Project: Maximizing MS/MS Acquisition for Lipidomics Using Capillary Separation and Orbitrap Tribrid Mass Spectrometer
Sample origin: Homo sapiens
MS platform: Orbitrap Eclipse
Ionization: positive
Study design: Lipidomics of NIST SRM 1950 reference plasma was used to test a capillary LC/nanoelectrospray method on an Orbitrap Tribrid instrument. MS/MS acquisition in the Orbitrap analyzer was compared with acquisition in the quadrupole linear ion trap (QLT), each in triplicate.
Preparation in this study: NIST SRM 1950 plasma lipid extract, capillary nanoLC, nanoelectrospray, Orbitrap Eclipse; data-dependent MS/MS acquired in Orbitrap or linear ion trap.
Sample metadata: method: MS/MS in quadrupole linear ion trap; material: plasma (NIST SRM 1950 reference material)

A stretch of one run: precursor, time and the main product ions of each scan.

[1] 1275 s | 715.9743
	356.7270 ... 49
	383.7610 ... 9
	384.7820 ... 93
	396.7650 ... 6
	398.7631 ... 12
	399.7770 ... 33
	400.7790 ... 23
	425.6891 ... 11
	426.7910 ... 85
	440.6560 ... 9
	441.7310 ... 23
	442.0920 ... 10
	455.7740 ... 6
	467.7090 ... 9
	468.8361 ... 88
	472.6790 ... 6
	482.8290 ... 7
	483.9741 ... 29
	495.8720 ... 9
	509.9041 ... 7
	510.9130 ... 100
	511.5601 ... 7
	514.9460 ... 51
	515.8900 ... 7
	521.9031 ... 13
	526.9050 ... 7
	536.7101 ... 10
	541.8600 ... 6
	542.9240 ... 39
	543.4670 ... 5
	549.8890 ... 7
	563.9011 ... 25
	564.9290 ... 24
	578.9660 ... 73
	591.9850 ... 23
	606.0620 ... 50

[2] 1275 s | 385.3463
	54.9220 ... 8
	56.9281 ... 6
	69.0181 ... 4
	73.0400 ... 14
	80.9670 ... 7
	83.0781 ... 4
	85.0960 ... 5
	87.0380 ... 6
	91.0120 ... 14
	95.1000 ... 6
	99.0390 ... 60
	109.1040 ... 3
	111.0970 ... 5
	114.9771 ... 9
	123.0600 ... 7
	129.1000 ... 4
	133.1520 ... 3
	142.9711 ... 4
	148.9810 ... 19
	159.8830 ... 11
	166.9921 ... 16
	172.0610 ... 5
	202.1600 ... 5
	216.0390 ... 7
	221.1040 ... 45
	225.0891 ... 100
	226.9310 ... 17
	239.0880 ... 47
	243.9530 ... 16
	280.9241 ... 3
	295.0770 ... 13
	299.0000 ... 20
	313.2610 ... 5
	329.2160 ... 5
	357.8800 ... 3
	367.3670 ... 15

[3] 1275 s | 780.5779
	85.0920 ... 6
	86.0731 ... 10
	100.1240 ... 5
	102.1030 ... 83
	111.0901 ... 3
	119.0980 ... 31
	125.0501 ... 3
	133.1151 ... 8
	141.9951 ... 4
	146.9360 ... 11
	184.0670 ... 100
	184.9810 ... 7
	185.8741 ... 3
	263.1781 ... 3
	280.2250 ... 4
	341.0230 ... 4
	575.3870 ... 8
	575.7830 ... 5
	580.1100 ... 3
	597.4670 ... 40
	636.4880 ... 4
	655.9011 ... 4
	679.3920 ... 6
	682.3671 ... 4
	706.6351 ... 5
	721.4401 ... 15
	780.5720 ... 21

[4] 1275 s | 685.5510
	72.9250 ... 4
	83.0690 ... 3
	91.0330 ... 3
	95.0100 ... 3
	149.0261 ... 5
	154.9580 ... 4
	184.0461 ... 24
	225.2270 ... 4
	250.3030 ... 5
	264.0900 ... 3
	272.2591 ... 6
	299.2841 ... 4
	354.9450 ... 4
	356.0470 ... 5
	358.9700 ... 6
	359.9351 ... 8
	429.9690 ... 8
	496.4160 ... 6
	570.5580 ... 100
	571.0330 ... 10

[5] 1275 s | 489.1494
	73.0190 ... 7
	73.9241 ... 4
	81.0231 ... 7
	95.1330 ... 10
	105.0500 ... 38
	109.1350 ... 4
	119.1211 ... 18
	119.9141 ... 4
	121.0361 ... 4
	123.0800 ... 36
	127.0310 ... 6
	135.0790 ... 9
	149.0621 ... 5
	166.9131 ... 5
	247.2870 ... 5
	271.2510 ... 4
	279.1240 ... 5
	295.0231 ... 4
	321.0620 ... 22
	327.2620 ... 8
	328.2560 ... 20
	340.3510 ... 4
	377.1780 ... 100
	393.1711 ... 7
	400.9481 ... 9
	405.3130 ... 4
	411.0380 ... 31
	411.4110 ... 10
	419.0210 ... 22
	429.2331 ... 8
	432.9120 ... 4
	433.2750 ... 100
	453.5290 ... 5
	457.2321 ... 5
	471.0870 ... 5
	471.4560 ... 8

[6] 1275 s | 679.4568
	119.0561 ... 100
	120.1581 ... 47
	121.0350 ... 5
	133.0480 ... 21
	134.0361 ... 8
	607.2760 ... 3
	663.4460 ... 4

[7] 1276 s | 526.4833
	60.0431 ... 13
	71.0711 ... 9
	83.0020 ... 5
	85.0760 ... 100
	89.0800 ... 13
	95.0380 ... 5
	97.0401 ... 3
	100.0620 ... 42
	102.0690 ... 6
	111.0540 ... 6
	123.0340 ... 8
	125.0510 ... 4
	133.0790 ... 17
	153.0870 ... 3
	176.9600 ... 5
	184.0710 ... 23
	184.9920 ... 11
	186.0291 ... 6
	253.0401 ... 9
	327.2530 ... 14
	467.4140 ... 26
	470.3100 ... 5
	473.5440 ... 4
	491.3330 ... 6
	491.8680 ... 4
	508.3680 ... 13
	509.4290 ... 5

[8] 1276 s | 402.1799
	54.8991 ... 9
	56.9930 ... 12
	71.0620 ... 7
	72.9500 ... 13
	80.9620 ... 13
	95.0650 ... 8
	99.0250 ... 100
	100.0051 ... 39
	128.8890 ... 11
	134.9080 ... 7
	137.1230 ... 16
	139.0790 ... 7
	149.0161 ... 28
	150.0050 ... 13
	164.9740 ... 10
	167.0040 ... 13
	168.0340 ... 7
	171.0880 ... 33
	177.1460 ... 7
	185.0710 ... 16
	221.0960 ... 26
	221.9840 ... 44
	224.9951 ... 72
	226.0341 ... 70
	227.9131 ... 11
	235.1650 ... 11
	239.1060 ... 41
	240.0520 ... 43
	290.9550 ... 18
	295.0740 ... 18
	296.0230 ... 72
	299.3600 ... 8
	300.0680 ... 29
	314.0540 ... 31
	347.2621 ... 42
	385.2130 ... 13

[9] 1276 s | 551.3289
	104.1111 ... 3
	149.0130 ... 4
	221.0670 ... 9
	222.0640 ... 6
	225.0130 ... 6
	225.9870 ... 4
	239.1100 ... 11
	240.0840 ... 9
	295.1190 ... 5
	299.0951 ... 4
	327.0740 ... 4
	369.9820 ... 3
	383.1140 ... 26
	439.1980 ... 100
	492.3580 ... 6
	495.2740 ... 31

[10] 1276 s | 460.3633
	56.9250 ... 12
	69.0711 ... 9
	70.8850 ... 9
	73.0510 ... 4
	81.0410 ... 8
	83.0601 ... 7
	85.1190 ... 5
	91.0660 ... 4
	95.0810 ... 9
	97.0840 ... 5
	109.0741 ... 13
	137.0840 ... 4
	149.0300 ... 13
	151.0780 ... 5
	159.0361 ... 59
	159.9360 ... 24
	166.9890 ... 6
	203.0981 ... 4
	221.0430 ... 9
	223.0791 ... 5
	224.9211 ... 16
	227.0010 ... 9
	239.0251 ... 11
	240.9190 ... 8
	241.2230 ... 5
	255.0000 ... 4
	297.0820 ... 6
	299.3090 ... 5
	301.1430 ... 12
	331.2001 ... 4
	340.3000 ... 35
	349.3030 ... 5
	383.2771 ... 9
	384.3270 ... 100
	405.2801 ... 36
	443.3030 ... 12

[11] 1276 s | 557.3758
	99.1031 ... 100
	445.2820 ... 6
	501.3151 ... 12

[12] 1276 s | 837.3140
	81.1060 ... 31
	91.0440 ... 10
	95.0360 ... 64
	96.9870 ... 25
	99.0990 ... 14
	102.0750 ... 18
	108.9740 ... 16
	111.1400 ... 21
	120.9510 ... 13
	126.1390 ... 45
	137.1020 ... 18
	184.1060 ... 100
	236.2161 ... 19
	238.0550 ... 12
	245.0120 ... 16
	269.0720 ... 14
	332.0630 ... 12
	341.1581 ... 12
	354.7951 ... 11
	357.1151 ... 20
	358.1030 ... 14
	386.6680 ... 13
	428.7380 ... 22
	489.9180 ... 37
	521.9510 ... 12
	534.0920 ... 11
	555.0121 ... 19
	572.2510 ... 23
	592.4640 ... 13
	637.2991 ... 17
	648.7160 ... 11
	676.2620 ... 12
	716.5110 ... 12
	730.4730 ... 11
	748.6891 ... 20
	784.4780 ... 12

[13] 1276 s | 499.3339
	387.2250 ... 27
	443.2890 ... 100

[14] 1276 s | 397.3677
	55.0410 ... 7
	56.9421 ... 59
	66.9501 ... 16
	69.0161 ... 22
	71.0311 ... 33
	81.0610 ... 41
	83.0831 ... 24
	85.0510 ... 26
	95.0660 ... 66
	97.0881 ... 23
	101.0781 ... 4
	109.0471 ... 30
	111.0720 ... 12
	113.0891 ... 5
	119.1311 ... 15
	123.0451 ... 16
	125.1250 ... 8
	133.0150 ... 16
	137.1160 ... 20
	151.1360 ... 7
	161.0990 ... 13
	169.1591 ... 5
	173.1580 ... 5
	175.2010 ... 4
	189.1431 ... 5
	201.1521 ... 4
	207.2281 ... 10
	211.0521 ... 4
	215.0490 ... 6
	229.0680 ... 4
	243.2010 ... 23
	263.2471 ... 6
	285.2590 ... 21
	341.2900 ... 88
	355.8190 ... 10
	397.3620 ... 100

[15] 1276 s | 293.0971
	58.9530 ... 5
	67.0221 ... 5
	69.0120 ... 10
	71.1010 ... 8
	81.0190 ... 9
	85.0140 ... 5
	93.0201 ... 4
	95.0130 ... 12
	97.0051 ... 6
	100.9870 ... 53
	107.1380 ... 8
	109.1310 ... 6
	111.0311 ... 5
	121.1570 ... 7
	123.0100 ... 100
	125.0380 ... 4
	135.1651 ... 4
	137.0901 ... 3
	148.9061 ... 38
	159.1431 ... 3
	163.1970 ... 4
	173.0630 ... 3
	177.1130 ... 7
	189.0460 ... 3
	192.9930 ... 6
	197.0690 ... 18
	201.9980 ... 5
	205.1280 ... 3
	209.2050 ... 6
	233.0910 ... 7
	237.2141 ... 7
	257.1770 ... 5
	275.1000 ... 6

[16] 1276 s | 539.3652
	427.2761 ... 21
	483.3760 ... 100

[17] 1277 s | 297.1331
	54.9221 ... 16
	56.9991 ... 100
	69.0230 ... 12
	71.0230 ... 8
	73.0940 ... 9
	81.0650 ... 12
	83.0410 ... 10
	84.9670 ... 5
	91.0370 ... 6
	93.0880 ... 6
	95.0250 ... 7
	97.1171 ... 11
	109.1400 ... 5
	111.0831 ... 7
	121.1460 ... 8
	125.1360 ... 3
	133.1360 ... 11
	135.0961 ... 4
	139.1760 ... 4
	185.0491 ... 18
	225.0560 ... 13
	226.9940 ... 37
	228.8940 ... 4
	241.1100 ... 25
	279.2090 ... 5
	281.0630 ... 7
	282.7620 ... 4

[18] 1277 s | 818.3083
	81.0071 ... 5
	86.0270 ... 4
	97.0940 ... 9
	109.0860 ... 7
	112.0490 ... 4
	124.9360 ... 5
	125.8640 ... 4
	149.1350 ... 4
	176.9430 ... 3
	184.0560 ... 100
	279.1171 ... 8
	284.9871 ... 4
	296.2211 ... 7
	445.4211 ... 4
	468.2921 ... 3
	489.9800 ... 16
	490.3581 ... 7
	502.7400 ... 3
	525.2191 ... 4
	533.8080 ... 5
	547.3000 ... 3
	553.0180 ... 6
	565.9480 ... 3
	571.0620 ... 6
	606.8600 ... 3
	635.4570 ... 5
	636.1411 ... 3
	638.9910 ... 5
	660.1050 ... 7
	713.7810 ... 4
	758.2341 ... 6
	759.4271 ... 5
	760.2220 ... 8
	772.3610 ... 5
	782.6690 ... 5
	800.4370 ... 4

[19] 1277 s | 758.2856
	83.0790 ... 4
	184.1010 ... 100
	299.1510 ... 12
	359.0010 ... 6
	381.3420 ... 5
	476.0190 ... 53
	520.0701 ... 30

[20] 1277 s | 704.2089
	81.0211 ... 3
	91.0300 ... 6
	95.1020 ... 4
	97.0190 ... 3
	109.0401 ... 3
	149.0911 ... 6
	184.0190 ... 33
	185.0640 ... 7
	208.0121 ... 4
	222.9760 ... 23
	224.9540 ... 9
	226.2570 ... 5
	268.9301 ... 4
	281.0301 ... 5
	285.0391 ... 22
	296.9820 ... 4
	299.0201 ... 31
	340.9621 ... 3
	355.0591 ... 100
	358.9530 ... 31
	371.0790 ... 23
	428.9760 ... 16
	429.3761 ... 5
	445.3460 ... 4
	644.2921 ... 4

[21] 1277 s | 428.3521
	56.9650 ... 14
	69.0431 ... 3
	71.0920 ... 18
	72.0571 ... 5
	81.0510 ... 4
	97.0820 ... 4
	121.0620 ... 13
	122.0920 ... 6
	139.1091 ... 29
	140.1140 ... 15
	149.0950 ... 3
	185.0730 ... 29
	186.1120 ... 18
	187.0600 ... 24
	203.0940 ... 100
	204.0591 ... 63
	243.0591 ... 6
	271.1841 ... 7
	299.1720 ... 6
	327.3000 ... 25
	355.2961 ... 8
	383.4020 ... 7

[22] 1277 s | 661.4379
	86.0510 ... 4
	184.0470 ... 89
	437.0941 ... 4
	493.3170 ... 30
	549.3411 ... 93
	550.3790 ... 4
	605.4870 ... 100

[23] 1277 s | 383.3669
	57.0131 ... 27
	67.0241 ... 7
	69.0380 ... 9
	71.0031 ... 17
	81.0421 ... 18
	83.1111 ... 11
	85.1181 ... 12
	95.0711 ... 26
	96.9861 ... 13
	109.1011 ... 21
	111.1290 ... 7
	121.0930 ... 5
	123.0620 ... 9
	133.1040 ... 3
	135.0690 ... 10
	137.1590 ... 5
	147.0710 ... 15
	149.1521 ... 8
	151.0680 ... 4
	161.0720 ... 12
	163.0961 ... 4
	175.1030 ... 7
	189.0221 ... 4
	197.1090 ... 6
	203.1330 ... 4
	213.0200 ... 3
	215.1740 ... 5
	219.1331 ... 3
	233.1320 ... 8
	243.1030 ... 3
	249.2500 ... 3
	257.2090 ... 6
	267.1660 ... 5
	271.2281 ... 5
	327.0880 ... 100
	365.2900 ... 5

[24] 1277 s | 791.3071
	71.0000 ... 5
	81.0780 ... 5
	81.8860 ... 5
	83.0570 ... 4
	87.1240 ... 5
	115.1110 ... 6
	121.0250 ... 6
	142.0930 ... 5
	151.9740 ... 5
	184.0910 ... 93
	184.8010 ... 8
	197.0600 ... 12
	198.2350 ... 6
	252.9680 ... 4
	254.2920 ... 7
	267.2700 ... 65
	268.2230 ... 52
	269.2150 ... 5
	309.9320 ... 6
	310.3091 ... 47
	311.2701 ... 100
	311.6850 ... 8
	340.1171 ... 6
	430.1800 ... 4
	467.8841 ... 5
	476.2130 ... 5
	490.3130 ... 10
	491.1400 ... 4
	502.3920 ... 6
	519.9010 ... 7
	587.2630 ... 5
	609.4980 ... 11
	658.5840 ... 6
	732.1511 ... 4
	774.1390 ... 7
	774.6330 ... 8

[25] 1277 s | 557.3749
	99.0510 ... 100
	100.0060 ... 23
	202.9760 ... 17
	221.0361 ... 4
	446.2840 ... 4
	471.1151 ... 4
	485.4350 ... 4
	502.3170 ... 6
	540.4450 ... 3
	541.3660 ... 4

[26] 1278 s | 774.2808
	81.0390 ... 26
	95.0940 ... 20
	137.1820 ... 9
	180.0510 ... 18
	184.0251 ... 57
	198.1920 ... 15
	222.9790 ... 11
	355.0771 ... 13
	356.9001 ... 16
	384.9550 ... 17
	400.8170 ... 23
	426.8990 ... 48
	441.6981 ... 21
	468.8930 ... 59
	475.8210 ... 19
	476.1640 ... 31
	483.8791 ... 31
	495.7430 ... 9
	510.8960 ... 100
	514.8790 ... 40
	515.5450 ... 8
	515.9700 ... 10
	520.0051 ... 38
	526.9050 ... 14
	541.9450 ... 9
	542.8920 ... 40
	552.8821 ... 18
	564.0701 ... 9
	564.7600 ... 14
	578.9561 ... 52
	591.9330 ... 18
	592.4110 ... 10
	593.3911 ... 24
	606.0370 ... 22
	715.9641 ... 53
	758.2681 ... 16

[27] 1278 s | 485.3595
	60.0051 ... 11
	62.0101 ... 5
	69.0210 ... 5
	81.0220 ... 3
	83.0960 ... 4
	87.9770 ... 3
	94.9780 ... 3
	97.0000 ... 4
	109.1101 ... 7
	123.1170 ... 7
	132.8961 ... 4
	139.0870 ... 5
	141.1360 ... 3
	161.1050 ... 3
	203.0821 ... 6
	221.1680 ... 4
	254.9920 ... 3
	311.3060 ... 8
	313.3030 ... 4
	315.2970 ... 6
	319.1611 ... 8
	341.1590 ... 4
	346.3560 ... 100
	346.8390 ... 5
	375.2180 ... 46
	385.4120 ... 4
	431.3000 ... 45
	469.2240 ... 16
	469.6920 ... 4

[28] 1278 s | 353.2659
	56.9851 ... 100
	95.1161 ... 4
	97.1000 ... 3
	185.0271 ... 30
	241.0211 ... 57
	297.1680 ... 28
	335.2170 ... 3

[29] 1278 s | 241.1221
	56.9481 ... 100
	184.9940 ... 23

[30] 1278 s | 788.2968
	68.9600 ... 8
	82.0490 ... 4
	83.0880 ... 10
	85.0630 ... 8
	96.0530 ... 4
	97.0110 ... 10
	98.1250 ... 4
	109.0790 ... 5
	111.1231 ... 7
	128.0271 ... 4
	153.9500 ... 3
	184.0921 ... 100
	268.2750 ... 31
	269.2420 ... 11
	294.2971 ... 18
	308.3560 ... 6
	310.2400 ... 5
	311.2810 ... 14
	312.0871 ... 17
	489.9140 ... 26
	490.3600 ... 9
	522.0031 ... 3
	534.0670 ... 20
	607.5040 ... 6
	731.4091 ... 6
	772.3340 ... 19

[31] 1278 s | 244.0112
	54.9481 ... 93
	57.0110 ... 6
	57.9380 ... 6
	68.9661 ... 5
	72.9520 ... 22
	81.0150 ... 4
	83.0601 ... 100
	87.0290 ... 4
	102.9510 ... 4
	107.0870 ... 4
	111.1250 ... 4
	111.9171 ... 8
	114.0140 ... 3
	123.0920 ... 3
	129.9340 ... 5
	132.0261 ... 6
	141.0350 ... 7
	142.0211 ... 6
	157.9080 ... 7
	159.9771 ... 33
	170.0270 ... 3
	187.0990 ... 3
	188.0110 ... 5
	209.0400 ... 5
	214.0200 ... 4
	215.8650 ... 12
	216.2210 ... 7
	226.0360 ... 6

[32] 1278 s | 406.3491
	57.0280 ... 7
	239.1060 ... 5
	295.1220 ... 14
	315.3330 ... 100
	351.2570 ... 15

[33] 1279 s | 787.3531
	86.0510 ... 4
	184.0800 ... 100
	184.9890 ... 20
	309.3070 ... 6
	314.3521 ... 97
	770.3201 ... 17

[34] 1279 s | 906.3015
	78.9691 ... 9
	81.0690 ... 75
	82.9401 ... 10
	95.1230 ... 86
	100.1160 ... 18
	108.1450 ... 8
	109.1121 ... 13
	112.0540 ... 9
	140.9810 ... 9
	149.1180 ... 9
	180.1550 ... 35
	184.1110 ... 100
	198.2250 ... 30
	220.9971 ... 8
	239.1130 ... 16
	267.3100 ... 8
	284.9760 ... 12
	292.1530 ... 11
	298.8281 ... 9
	313.0120 ... 10
	340.9490 ... 13
	355.1331 ... 25
	358.9980 ... 15
	359.3220 ... 16
	403.9460 ... 10
	429.1080 ... 21
	509.1320 ... 9
	541.3701 ... 8
	543.0130 ... 8
	544.5081 ... 8
	589.6060 ... 8
	590.1171 ... 65
	634.1210 ... 16
	693.3120 ... 8
	838.9980 ... 10
	846.3930 ... 9

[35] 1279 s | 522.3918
	86.0960 ... 3
	104.1370 ... 55
	125.0831 ... 3
	184.0660 ... 100
	185.0180 ... 22
	350.4060 ... 3
	351.3970 ... 33
	365.1960 ... 5
	403.2000 ... 4
	449.3320 ... 9
	463.2820 ... 25
	467.1890 ... 6
	487.3600 ... 8
	505.2780 ... 27
	505.6960 ... 3

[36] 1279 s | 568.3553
	103.9440 ... 3
	123.1640 ... 16
	184.0790 ... 5
	328.3390 ... 4
	368.4001 ... 100
	394.3750 ... 4
	439.1511 ... 12
	495.2870 ... 12
	551.3220 ... 5

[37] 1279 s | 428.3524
	56.9790 ... 38
	71.0041 ... 42
	72.9101 ... 25
	83.0731 ... 14
	85.0571 ... 15
	91.1110 ... 22
	99.0070 ... 22
	121.1030 ... 12
	133.1050 ... 14
	139.0620 ... 27
	140.0480 ... 21
	149.0081 ... 27
	163.0271 ... 27
	165.0531 ... 73
	166.9100 ... 21
	185.0680 ... 16
	186.1070 ... 21
	187.0700 ... 66
	188.0710 ... 50
	191.1100 ... 14
	203.1830 ... 75
	204.0531 ... 74
	205.0771 ... 54
	215.0370 ... 14
	219.1660 ... 13
	272.3280 ... 30
	300.1870 ... 21
	317.1680 ... 17
	327.2600 ... 17
	328.2531 ... 77
	340.9890 ... 24
	356.2030 ... 29
	359.0210 ... 100
	373.2021 ... 56
	384.3970 ... 34
	411.4001 ... 67

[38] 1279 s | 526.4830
	415.2291 ... 28
	471.3570 ... 100

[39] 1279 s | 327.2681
	56.9411 ... 45
	66.9231 ... 7
	68.9931 ... 6
	71.0120 ... 13
	81.0730 ... 10
	83.0250 ... 10
	88.0581 ... 4
	95.0640 ... 19
	98.8960 ... 96
	101.9901 ... 5
	113.0790 ... 5
	121.1411 ... 5
	122.9570 ... 5
	127.1561 ... 9
	131.0710 ... 4
	137.1020 ... 8
	145.0580 ... 8
	152.0780 ... 6
	153.0340 ... 17
	158.9890 ... 15
	163.0240 ... 23
	168.9731 ... 4
	172.9971 ... 11
	174.9570 ... 19
	177.0730 ... 24
	186.9921 ... 7
	201.0760 ... 9
	215.1480 ... 31
	219.2280 ... 18
	229.1390 ... 12
	233.0540 ... 30
	243.0530 ... 7
	251.0540 ... 22
	257.2310 ... 7
	271.2241 ... 100
	309.1990 ... 8

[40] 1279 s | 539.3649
	341.4160 ... 6
	429.2380 ... 16
	485.3720 ... 100
